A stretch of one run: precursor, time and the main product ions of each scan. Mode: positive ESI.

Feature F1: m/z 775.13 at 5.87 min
  84.58  298
  101.46  60
  102.44  115
  120.32  999
  121.32  141
  126.25  66
  130.22  135
  136.19  35
  147.13  245
  165.06  168
  185.95  96
  188.93  35
  216.85  54
  240.82  37
  241.82  32
  257.85  91
  258.86  60
  260.87  63
  275.89  137
  275.90  262
  276.91  40
  346.18  70
  363.33  41
  475.53  46
  475.55  32
  493.80  109
  625.26  84
  775.13  126

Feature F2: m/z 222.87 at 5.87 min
  70.73  73
  72.73  27
  77.64  30
  79.64  26
  84.62  38
  86.62  56
  91.53  26
  93.53  34
  103.43  221
  120.32  999
  121.32  84
  129.28  56
  131.21  38
  149.10  41
  166.03  216

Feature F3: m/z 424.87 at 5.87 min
  56.83  71
  70.69  44
  70.73  83
  84.58  999
  84.62  63
  85.56  44
  99.39  46
  101.46  107
  102.44  260
  103.43  33
  120.32  827
  121.32  91
  125.28  35
  129.24  34
  129.28  42
  130.22  333
  147.13  98
  153.09  42
  158.09  33
  165.06  160
  180.94  44
  185.95  57
  194.90  65
  198.88  33
  240.82  62
  275.90  74
  280.86  43
  345.20  59

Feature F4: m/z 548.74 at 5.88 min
  70.69  29
  70.73  999
  71.72  32
  72.73  140
  82.62  29
  84.58  48
  84.62  21
  86.62  59
  88.54  29
  102.44  28
  124.29  29
  127.28  26
  130.22  25
  142.17  52
  148.11  57
  157.09  76
  184.95  212
  185.95  50
  186.96  106
  202.91  43
  234.84  163
  314.02  31
  332.12  548
  333.13  74
  334.13  22

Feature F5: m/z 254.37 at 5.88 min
  55.84  109
  56.83  165
  60.79  90
  70.73  357
  71.72  130
  72.73  193
  83.61  78
  84.58  780
  84.62  513
  86.62  416
  87.61  80
  88.54  79
  110.39  999
  111.39  78
  117.85  42
  120.32  233
  121.32  81
  136.17  44
  139.90  38
  146.16  35
  147.10  33
  163.99  56
  165.03  43
  167.06  52
  170.02  39
  176.00  35
  194.94  88
  230.88  44

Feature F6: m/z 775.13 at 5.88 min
  84.58  268
  101.46  62
  102.44  106
  120.32  999
  121.32  62
  126.25  98
  130.22  127
  131.21  31
  147.13  140
  165.06  134
  171.00  27
  180.94  31
  185.95  81
  188.93  40
  216.85  42
  240.82  37
  257.85  99
  258.86  26
  275.90  200
  346.18  47
  363.34  39
  475.53  55
  475.55  54
  493.81  85
  624.24  25
  625.26  41
  626.29  34
  775.13  102

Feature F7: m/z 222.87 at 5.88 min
  70.73  44
  72.73  29
  77.64  59
  79.64  40
  84.62  38
  86.62  40
  91.53  50
  93.53  33
  103.43  212
  105.41  20
  120.32  999
  121.32  91
  131.21  28
  149.10  24
  166.03  230

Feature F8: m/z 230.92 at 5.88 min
  55.84  154
  57.83  60
  69.74  22
  70.73  43
  72.73  999
  73.72  56
  86.62  185
  110.39  27
  132.26  41

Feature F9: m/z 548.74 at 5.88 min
  60.79  39
  70.73  999
  71.72  39
  72.72  170
  74.69  25
  82.62  23
  84.58  34
  88.54  21
  102.44  23
  127.28  20
  142.17  64
  148.11  45
  157.09  86
  184.95  213
  185.96  24
  186.96  157
  202.91  45
  214.88  50
  216.85  26
  234.84  159
  244.82  21
  295.94  29
  314.02  45
  332.12  523
  333.13  65

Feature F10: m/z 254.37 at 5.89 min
  56.83  105
  69.74  57
  70.73  318
  72.73  61
  83.61  54
  84.58  767
  84.62  388
  85.58  42
  86.62  283
  93.50  51
  96.48  47
  103.43  76
  110.39  999
  111.39  76
  120.32  68
  129.28  50
  141.16  23
  148.16  79
  149.12  23
  150.16  43
  154.95  23
  156.08  31
  158.05  28
  167.06  49
  194.94  55
  195.94  25

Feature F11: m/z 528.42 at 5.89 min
  69.74  68
  70.73  121
  83.61  61
  84.58  105
  84.62  31
  86.62  368
  87.61  48
  93.51  59
  102.44  133
  110.39  999
  111.39  68
  113.37  21
  120.29  30
  130.22  25
  141.16  21
  156.08  37
  186.93  23
  208.89  25
  226.87  431
  227.87  57
  243.91  37
  341.24  118
  391.61  23
  409.79  40
  438.09  78
  439.10  24
  510.11  141
  528.41  255

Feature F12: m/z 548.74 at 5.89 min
  55.84  28
  60.79  40
  70.69  20
  70.73  999
  71.72  47
  72.73  137
  84.58  55
  84.62  24
  86.62  35
  88.54  51
  102.44  27
  116.34  24
  127.28  37
  130.22  40
  130.25  30
  142.17  98
  148.11  33
  157.09  100
  184.96  260
  186.96  205
  202.91  75
  214.88  36
  216.85  32
  234.84  156
  244.82  37
  314.02  39
  332.12  647
  333.12  102

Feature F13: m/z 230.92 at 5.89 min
  55.84  245
  56.83  26
  57.83  97
  70.73  20
  72.73  999
  73.72  83
  86.62  249
  110.39  37

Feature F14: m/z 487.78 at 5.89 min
  56.83  23
  70.73  552
  71.72  20
  84.58  248
  84.62  32
  86.62  575
  87.61  47
  101.46  47
  102.44  25
  110.39  25
  120.32  45
  129.28  34
  130.22  31
  131.28  247
  213.93  56
  224.88  90
  241.89  130
  244.85  999
  245.86  125

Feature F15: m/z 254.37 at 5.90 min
  56.83  153
  60.79  30
  70.73  171
  72.73  72
  82.61  52
  83.61  80
  84.58  684
  84.62  267
  85.58  46
  85.61  35
  86.62  258
  93.51  58
  110.39  999
  111.39  63
  120.32  39
  138.18  29
  143.20  59
  148.16  75
  150.16  45
  156.08  27
  158.05  23

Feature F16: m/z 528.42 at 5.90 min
  69.74  35
  70.73  126
  83.61  27
  84.58  115
  86.62  310
  87.61  31
  93.51  30
  102.44  102
  110.39  999
  111.39  67
  120.29  38
  138.18  25
  141.16  25
  147.17  34
  156.08  53
  186.93  30
  208.89  46
  226.87  379
  227.87  33
  340.21  25
  341.24  66
  391.61  24
  409.79  34
  419.88  26
  438.09  57
  456.32  23
  510.11  69
  528.42  185

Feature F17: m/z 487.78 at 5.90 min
  69.74  30
  70.73  533
  84.58  225
  86.62  709
  87.61  47
  101.46  41
  102.44  26
  120.32  28
  129.28  20
  130.22  47
  131.28  226
  148.11  50
  207.89  22
  208.88  24
  213.93  44
  224.88  85
  241.89  145
  242.90  28
  244.86  999
  245.86  117

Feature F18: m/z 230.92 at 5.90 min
  55.84  174
  57.83  35
  70.73  47
  72.73  999
  73.72  56
  84.62  36
  86.62  208
  132.26  64

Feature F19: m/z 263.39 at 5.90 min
  56.83  202
  70.73  196
  81.61  32
  82.61  49
  83.61  120
  84.58  712
  84.62  36
  85.58  40
  86.62  370
  87.61  24
  93.51  78
  95.50  27
  102.44  51
  110.39  999
  111.39  62
  143.20  27

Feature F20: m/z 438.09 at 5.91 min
  69.74  30
  70.73  22
  83.61  25
  84.58  34
  86.62  216
  110.39  470
  156.08  999
  157.08  65
  202.91  49
  268.92  30
  438.09  141

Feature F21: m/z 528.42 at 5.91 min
  69.74  45
  70.73  97
  83.61  34
  84.58  69
  86.62  380
  87.61  24
  93.51  48
  102.44  82
  110.39  999
  111.39  65
  138.18  34
  141.16  30
  156.08  23
  166.01  36
  186.93  26
  208.89  25
  226.87  402
  227.87  31
  341.24  54
  397.67  33
  409.79  35
  438.09  59
  510.11  99
  528.42  193

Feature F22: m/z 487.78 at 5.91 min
  70.73  480
  71.72  21
  83.61  23
  84.58  190
  86.62  594
  101.46  29
  120.32  56
  130.22  26
  131.28  223
  147.13  24
  148.11  54
  152.13  30
  207.89  34
  208.88  25
  213.93  49
  224.88  93
  241.89  134
  242.89  27
  244.86  999
  245.86  112

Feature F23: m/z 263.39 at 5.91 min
  56.83  146
  69.74  39
  70.73  183
  81.61  30
  82.61  29
  83.61  99
  84.58  637
  84.62  33
  85.58  33
  86.62  324
  93.51  56
  95.50  22
  102.44  34
  110.39  999
  111.39  56
  143.20  32

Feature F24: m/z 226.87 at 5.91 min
  60.79  125
  69.74  112
  70.73  999
  72.73  389
  82.61  132
  83.61  150
  84.58  173
  84.62  239
  86.62  119
  104.42  135
  110.39  440
  111.37  221
  111.39  150
  119.31  163
  130.25  117
  141.19  137
  147.17  89
  149.11  150
  155.13  89
  156.08  125
  166.01  137
  168.02  104
  169.03  198
  179.02  132
  195.93  86
  196.88  99
  201.91  109
  210.89  112

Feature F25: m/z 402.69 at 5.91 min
  56.83  55
  60.79  80
  70.73  999
  71.72  41
  72.73  133
  82.62  20
  84.58  240
  84.62  812
  85.61  55
  86.62  99
  101.50  51
  102.44  119
  110.39  30
  129.28  76
  130.22  102
  130.23  24
  148.11  224
  157.09  44
  169.07  21
  181.01  27
  186.96  26
  214.91  53
  216.85  47
  234.84  39
  239.88  23
  257.89  43
  373.42  33

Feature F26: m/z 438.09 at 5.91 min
  69.74  24
  84.58  63
  86.62  204
  110.39  488
  156.08  999
  157.08  48
  202.91  31
  268.92  43
  438.09  155

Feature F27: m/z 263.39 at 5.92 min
  56.83  115
  69.74  31
  70.73  170
  81.61  28
  82.61  26
  83.61  101
  84.58  684
  84.62  28
  85.58  37
  86.62  337
  93.51  55
  95.50  26
  102.44  44
  110.39  999
  111.39  50
  143.20  30

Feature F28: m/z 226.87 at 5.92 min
  60.79  230
  68.73  116
  69.74  155
  70.69  129
  70.73  999
  82.61  176
  83.61  176
  84.58  163
  84.62  347
  85.61  251
  86.62  140
  108.36  132
  110.39  561
  115.23  124
  119.32  116
  138.18  85
  140.17  140
  141.12  80
  141.20  409
  155.09  75
  156.08  75
  156.11  91
  163.05  91
  167.90  96
  171.04  103
  180.98  78
  183.02  163
  210.89  119

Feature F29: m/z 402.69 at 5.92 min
  55.84  49
  56.83  59
  70.69  35
  70.73  999
  71.72  59
  72.73  180
  84.58  283
  84.62  987
  85.58  30
  85.61  69
  86.62  152
  102.44  136
  110.39  38
  129.28  120
  130.22  108
  139.19  33
  141.16  29
  148.11  204
  157.09  28
  167.03  31
  184.95  31
  214.91  70
  226.82  33
  229.90  28
  234.84  53
  244.82  32
  356.27  30
  373.42  41

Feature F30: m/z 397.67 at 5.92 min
  56.83  97
  69.74  157
  70.73  270
  83.61  146
  84.58  211
  84.62  175
  86.62  518
  95.50  86
  110.39  999
  116.34  108
  120.31  75
  120.32  160
  129.28  98
  130.22  107
  136.19  142
  139.16  53
  143.20  144
  148.10  64
  157.06  74
  177.96  47
  194.90  48
  208.89  74
  211.88  46
  224.84  47
  226.87  386
  261.86  51
  289.96  89
  290.91  47

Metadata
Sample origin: Pseudomonas aeruginosa
Instrument: timsTOF Pro
Study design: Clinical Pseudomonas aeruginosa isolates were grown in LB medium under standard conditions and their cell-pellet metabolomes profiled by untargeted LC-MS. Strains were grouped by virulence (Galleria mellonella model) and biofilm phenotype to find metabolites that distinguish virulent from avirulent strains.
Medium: LB medium
Extract: methanol
Method: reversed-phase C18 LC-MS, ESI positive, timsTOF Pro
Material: bacterial cell pellet
Strain: isolate MHH16050
Time: grown to OD600 about 2
Project: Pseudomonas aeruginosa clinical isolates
